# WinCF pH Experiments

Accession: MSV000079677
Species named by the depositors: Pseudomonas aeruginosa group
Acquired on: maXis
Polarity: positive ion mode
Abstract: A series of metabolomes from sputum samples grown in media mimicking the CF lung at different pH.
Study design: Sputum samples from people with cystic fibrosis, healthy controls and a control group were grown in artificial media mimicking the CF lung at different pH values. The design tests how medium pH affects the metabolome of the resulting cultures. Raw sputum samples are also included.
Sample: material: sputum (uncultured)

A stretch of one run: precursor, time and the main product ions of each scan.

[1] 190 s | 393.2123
107.048 / 11.1
110.057 / 14.9
118.917 / 12.7
120.079 / 14.3
149.021 / 10.5
149.048 / 10.9
153.148 / 13.8
163.024 / 10.7
165.071 / 11.6
187.039 / 10.9
208.961 / 10.5
215.113 / 12.7
251.138 / 11.1
252.040 / 13.4
280.893 / 9.8
298.076 / 11.8
343.203 / 9.8
393.217 / 100.0

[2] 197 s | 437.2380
110.069 / 11.9
116.085 / 11.5
121.076 / 8.6
136.080 / 9.2
139.083 / 10.7
200.139 / 10.7
207.211 / 10.1
213.052 / 13.8
251.172 / 13.3
268.919 / 10.9
294.117 / 8.6
325.158 / 10.7
338.915 / 11.3
370.160 / 10.9
373.211 / 10.3
379.954 / 9.4
387.915 / 9.9
437.236 / 100.0

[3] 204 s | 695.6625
115.084 / 51.4
126.052 / 25.5
155.082 / 27.3
157.097 / 100.0
169.099 / 27.5
185.093 / 76.9
226.121 / 68.3
227.121 / 27.5
244.136 / 31.7
297.154 / 31.7
337.153 / 44.4
341.182 / 60.0
423.740 / 36.8
451.267 / 38.4
464.253 / 27.5
566.310 / 25.5
604.312 / 27.3
692.356 / 25.7

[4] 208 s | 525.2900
86.094 / 10.0
89.061 / 8.4
127.085 / 8.6
131.081 / 8.7
161.095 / 8.0
173.127 / 8.7
183.056 / 8.6
255.107 / 9.1
294.032 / 12.1
295.209 / 8.8
317.171 / 7.7
323.869 / 8.7
370.707 / 8.6
396.164 / 8.6
413.841 / 8.4
477.281 / 8.1
499.175 / 7.7
525.290 / 100.0

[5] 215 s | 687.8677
138.074 / 3.3
213.129 / 3.6
226.119 / 9.0
235.145 / 3.5
287.051 / 4.1
303.175 / 3.6
354.222 / 3.3
368.700 / 3.3
369.196 / 3.8
411.162 / 6.1
451.258 / 3.7
457.491 / 3.6
471.241 / 3.3
480.285 / 10.3
489.240 / 3.6
554.603 / 3.8
679.360 / 5.1
687.867 / 100.0

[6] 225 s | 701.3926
86.098 / 14.6
115.089 / 13.6
157.093 / 10.3
173.056 / 12.7
226.113 / 11.5
253.141 / 13.4
341.187 / 14.3
342.197 / 11.2
354.180 / 13.6
371.250 / 10.7
393.194 / 10.3
423.210 / 11.5
428.744 / 13.6
432.692 / 10.3
547.743 / 10.1
602.648 / 10.0
698.853 / 10.3
701.395 / 100.0

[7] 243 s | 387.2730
78.112 / 5.7
105.074 / 5.5
134.037 / 5.3
141.056 / 5.4
178.121 / 34.1
180.138 / 6.7
183.088 / 4.9
183.155 / 5.8
205.131 / 100.0
205.174 / 6.1
206.135 / 10.0
207.142 / 6.6
213.011 / 5.7
214.178 / 6.2
216.038 / 5.7
217.048 / 5.2
223.176 / 8.1
233.074 / 4.8

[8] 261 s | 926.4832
167.123 / 7.9
267.073 / 8.0
362.194 / 8.8
466.310 / 8.6
470.271 / 8.8
518.766 / 8.9
614.830 / 25.7
615.364 / 8.0
615.824 / 14.5
616.348 / 14.6
681.355 / 10.2
739.810 / 7.6
818.095 / 8.5
887.507 / 8.6
905.363 / 10.8
922.010 / 100.0
923.016 / 52.0
924.026 / 13.2

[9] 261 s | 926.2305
359.223 / 7.0
430.236 / 7.3
508.254 / 6.5
509.146 / 6.5
517.769 / 6.9
525.266 / 7.6
593.587 / 6.5
614.825 / 8.3
615.331 / 16.8
615.839 / 13.3
616.818 / 7.5
665.852 / 7.1
702.363 / 9.2
903.689 / 6.8
921.862 / 7.0
922.011 / 100.0
923.010 / 50.6
924.020 / 14.0

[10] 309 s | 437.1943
110.072 / 11.8
137.132 / 9.4
158.099 / 10.9
196.206 / 9.2
214.097 / 10.9
227.116 / 10.6
239.115 / 9.0
245.194 / 9.9
259.093 / 10.2
261.123 / 11.6
324.967 / 9.0
332.895 / 10.2
341.235 / 9.2
345.163 / 10.9
380.813 / 9.0
398.243 / 10.2
433.316 / 11.8
437.197 / 100.0

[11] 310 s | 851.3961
120.081 / 19.0
121.083 / 11.3
157.103 / 10.6
197.152 / 10.3
301.147 / 11.3
343.691 / 11.6
353.269 / 10.6
377.044 / 10.4
437.193 / 100.0
438.195 / 25.2
453.165 / 13.4
459.747 / 12.9
481.907 / 12.6
555.108 / 10.3
680.223 / 10.4
752.940 / 10.6
807.993 / 10.6
809.011 / 10.3

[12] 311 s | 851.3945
119.053 / 10.6
136.077 / 11.0
140.898 / 10.5
180.125 / 11.9
184.071 / 11.2
184.106 / 9.8
187.087 / 10.5
297.141 / 10.3
314.172 / 10.5
320.831 / 11.3
349.970 / 11.0
353.250 / 11.5
397.212 / 10.1
437.192 / 100.0
438.198 / 12.2
439.704 / 9.9
453.254 / 10.3
480.730 / 12.9

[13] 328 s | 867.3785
136.077 / 13.3
143.044 / 11.5
157.096 / 11.2
229.116 / 10.3
234.180 / 11.0
351.236 / 12.0
401.778 / 10.3
410.314 / 12.6
426.250 / 13.5
437.196 / 17.7
453.169 / 100.0
453.214 / 14.7
454.174 / 15.6
455.166 / 16.6
464.251 / 10.6
526.287 / 10.4
532.283 / 10.8
605.549 / 11.9

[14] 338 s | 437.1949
93.071 / 5.3
103.123 / 6.7
107.083 / 5.7
108.087 / 6.4
140.140 / 5.7
152.973 / 5.4
165.053 / 6.3
208.107 / 6.3
237.094 / 5.6
249.147 / 5.6
251.163 / 5.7
262.010 / 5.5
275.115 / 5.3
287.204 / 6.1
303.124 / 8.4
313.180 / 6.4
421.213 / 5.6
437.195 / 100.0

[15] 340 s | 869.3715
229.110 / 9.1
259.122 / 9.6
271.153 / 8.7
343.235 / 10.1
366.128 / 9.3
406.253 / 8.6
437.194 / 100.0
437.299 / 10.1
438.201 / 20.4
438.240 / 10.7
439.196 / 11.1
453.167 / 73.1
454.174 / 35.4
455.169 / 10.0
477.133 / 8.3
637.116 / 10.0
777.981 / 17.0
808.842 / 8.7

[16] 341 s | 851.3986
129.108 / 8.0
150.059 / 7.3
155.082 / 7.5
177.099 / 7.7
200.144 / 7.5
339.156 / 7.0
399.276 / 7.4
434.195 / 7.0
437.193 / 100.0
437.251 / 10.3
438.199 / 49.4
439.196 / 10.6
455.198 / 7.1
490.297 / 9.6
513.803 / 7.5
548.274 / 7.0
573.281 / 11.1
654.071 / 7.4

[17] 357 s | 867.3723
86.102 / 10.6
95.084 / 8.9
110.073 / 12.1
261.100 / 12.5
310.231 / 8.9
329.174 / 9.5
364.160 / 8.6
368.700 / 8.5
380.197 / 8.9
430.186 / 8.5
437.197 / 37.8
438.210 / 13.2
449.858 / 9.1
453.170 / 100.0
453.775 / 9.1
454.174 / 45.0
455.169 / 20.7
457.171 / 8.8

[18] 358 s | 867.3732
141.104 / 7.6
163.082 / 5.8
227.185 / 5.6
242.184 / 7.0
249.091 / 5.7
288.289 / 6.1
322.360 / 8.0
351.727 / 6.2
436.874 / 5.7
437.191 / 18.2
451.681 / 5.7
451.753 / 6.0
453.168 / 100.0
454.172 / 23.1
455.175 / 18.2
605.551 / 6.4
619.344 / 5.7
683.629 / 5.8

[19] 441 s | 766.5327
91.057 / 10.2
121.109 / 9.5
129.106 / 9.4
134.089 / 14.7
165.092 / 16.1
175.095 / 9.4
184.074 / 100.0
204.089 / 9.4
229.224 / 9.4
247.205 / 12.7
291.232 / 23.7
333.244 / 12.1
341.311 / 13.1
373.222 / 11.8
439.209 / 9.5
577.524 / 14.3
578.524 / 13.5
579.527 / 17.2

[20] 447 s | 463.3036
83.049 / 14.3
124.089 / 12.4
125.110 / 12.2
135.043 / 11.1
141.057 / 14.7
170.096 / 12.2
192.949 / 15.1
226.120 / 11.1
230.140 / 12.0
254.948 / 11.1
293.313 / 11.5
294.315 / 25.1
301.213 / 15.9
326.137 / 13.2
377.195 / 12.0
392.434 / 15.3
461.297 / 12.8
463.302 / 100.0

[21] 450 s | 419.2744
93.072 / 16.1
98.983 / 17.7
100.075 / 14.0
107.050 / 15.8
118.083 / 14.7
134.074 / 13.8
191.092 / 16.5
197.099 / 17.0
205.019 / 12.4
258.211 / 15.2
268.134 / 14.9
270.276 / 20.6
293.190 / 14.0
295.250 / 17.0
297.149 / 12.4
306.198 / 13.6
320.166 / 12.2
419.277 / 100.0

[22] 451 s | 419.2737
98.105 / 10.3
112.049 / 10.3
133.102 / 10.5
147.085 / 11.3
148.090 / 10.2
165.822 / 9.8
175.150 / 10.5
192.099 / 9.6
232.128 / 10.7
262.194 / 9.6
275.121 / 11.3
303.286 / 10.5
341.161 / 9.8
373.270 / 11.3
393.919 / 12.4
414.722 / 10.5
417.264 / 10.2
419.279 / 100.0

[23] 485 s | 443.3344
115.935 / 11.5
119.083 / 10.2
123.120 / 11.5
140.074 / 9.8
157.081 / 11.8
163.112 / 9.3
167.040 / 8.9
177.015 / 8.9
181.917 / 10.2
183.068 / 9.8
209.112 / 13.1
235.124 / 9.8
254.098 / 10.0
265.176 / 10.0
285.965 / 10.2
363.334 / 9.1
441.231 / 9.3
443.336 / 100.0

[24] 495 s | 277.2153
81.071 / 15.3
111.043 / 12.3
121.034 / 12.7
122.998 / 13.5
135.084 / 14.7
148.953 / 14.1
149.021 / 100.0
150.027 / 17.7
150.110 / 10.3
166.086 / 14.5
171.039 / 10.5
177.126 / 9.9
181.098 / 12.5
201.048 / 9.5
204.116 / 13.3
205.160 / 10.1
207.136 / 10.9
217.112 / 9.5

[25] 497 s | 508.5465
113.095 / 8.1
124.089 / 12.1
154.086 / 8.1
166.099 / 7.8
177.086 / 8.2
179.187 / 8.9
188.046 / 9.2
199.150 / 10.9
219.200 / 8.6
234.238 / 9.8
248.134 / 14.6
257.238 / 10.5
285.186 / 8.5
375.322 / 7.9
419.098 / 10.8
473.826 / 8.5
505.336 / 8.4
508.544 / 100.0

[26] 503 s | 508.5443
95.059 / 14.4
136.063 / 10.7
159.121 / 10.9
160.090 / 12.4
167.089 / 20.3
174.091 / 10.7
175.110 / 10.3
177.168 / 10.3
190.082 / 15.4
197.040 / 10.7
204.140 / 10.5
230.197 / 12.0
239.162 / 11.3
255.237 / 11.3
256.262 / 34.2
284.303 / 17.4
343.250 / 11.3
508.546 / 100.0

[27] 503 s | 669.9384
126.059 / 23.6
138.054 / 100.0
139.062 / 25.3
144.066 / 30.9
168.067 / 60.7
169.070 / 25.3
187.077 / 41.7
204.087 / 60.7
264.266 / 53.1
298.160 / 22.9
313.831 / 31.2
342.230 / 24.0
366.142 / 39.2
483.319 / 28.5
530.922 / 25.7
630.613 / 52.4
631.632 / 29.5
639.436 / 31.2

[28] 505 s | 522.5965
89.058 / 11.5
124.040 / 11.7
140.081 / 16.8
151.107 / 12.5
166.060 / 14.3
166.101 / 13.7
184.072 / 13.7
185.159 / 15.4
205.133 / 12.3
270.311 / 18.2
282.299 / 11.9
283.235 / 11.9
327.211 / 16.0
331.302 / 12.5
351.266 / 13.1
383.285 / 11.9
389.309 / 11.7
522.597 / 100.0

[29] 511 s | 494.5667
99.058 / 13.7
131.049 / 12.3
133.093 / 11.7
140.107 / 11.7
183.063 / 15.9
225.105 / 12.5
234.056 / 11.9
256.270 / 14.3
257.174 / 11.7
270.317 / 13.1
298.363 / 11.1
301.140 / 13.5
320.703 / 12.3
323.229 / 11.1
405.304 / 12.9
441.808 / 15.1
492.313 / 11.3
494.565 / 100.0

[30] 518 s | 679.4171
184.072 / 2.7
206.807 / 2.8
249.110 / 4.2
264.272 / 3.6
268.129 / 2.8
298.349 / 2.8
301.223 / 3.2
323.184 / 5.8
324.189 / 6.4
351.143 / 2.9
377.266 / 3.1
417.182 / 4.3
489.245 / 3.1
491.264 / 2.8
509.810 / 2.8
548.450 / 2.8
677.401 / 3.7
679.419 / 100.0
